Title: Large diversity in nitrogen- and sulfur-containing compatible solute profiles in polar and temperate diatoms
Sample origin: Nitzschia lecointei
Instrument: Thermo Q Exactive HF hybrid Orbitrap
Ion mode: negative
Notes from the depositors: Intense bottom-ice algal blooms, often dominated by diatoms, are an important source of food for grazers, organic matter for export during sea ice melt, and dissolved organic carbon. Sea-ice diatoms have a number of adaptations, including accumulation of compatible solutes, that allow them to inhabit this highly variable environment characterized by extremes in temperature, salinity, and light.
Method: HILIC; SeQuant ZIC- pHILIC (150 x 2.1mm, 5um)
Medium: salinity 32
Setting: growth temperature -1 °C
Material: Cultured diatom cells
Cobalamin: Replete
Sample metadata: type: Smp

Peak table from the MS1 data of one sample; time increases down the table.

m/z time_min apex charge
96.969 14.22 1.4e5 -
100.039 14.22 1.3e5 -
134.071 14.22 1.3e5 -
178.062 14.22 9.4e4 -
131.035 14.24 7.2e5 -
121.051 14.24 7.2e5 -
130.040 14.24 7.2e5 -
105.045 14.24 7.0e5 -
118.040 14.24 6.9e5 -
171.067 14.24 6.5e5 -
157.051 14.24 5.9e5 -
134.035 14.24 5.1e5 -
123.055 14.24 4.9e5 -
90.009 14.24 4.0e5 -
172.062 14.24 3.8e5 -
186.078 14.24 3.5e5 -
144.056 14.24 2.8e5 -
93.008 14.24 2.4e5 -
149.046 14.24 2.3e5 -
198.078 14.24 2.2e5 -
202.073 14.24 2.2e5 -
146.071 14.24 2.0e5 -
160.051 14.24 1.9e5 -
187.062 14.24 1.9e5 -
146.035 14.24 1.6e5 -
141.001 14.24 1.6e5 -
166.061 14.24 1.6e5 -
228.089 14.24 1.4e5 -
94.029 14.24 1.4e5 -
184.062 14.24 1.4e5 -
161.046 14.24 1.4e5 -
123.019 14.24 1.1e5 -
133.013 14.25 2.1e5 -
215.074 14.27 2.7e5 -
177.078 14.27 2.6e5 -
133.040 14.27 2.4e5 -
173.046 14.27 1.9e5 -
164.082 14.27 1.2e5 -
113.035 14.27 9.5e4 -
175.024 14.28 6.6e5 -
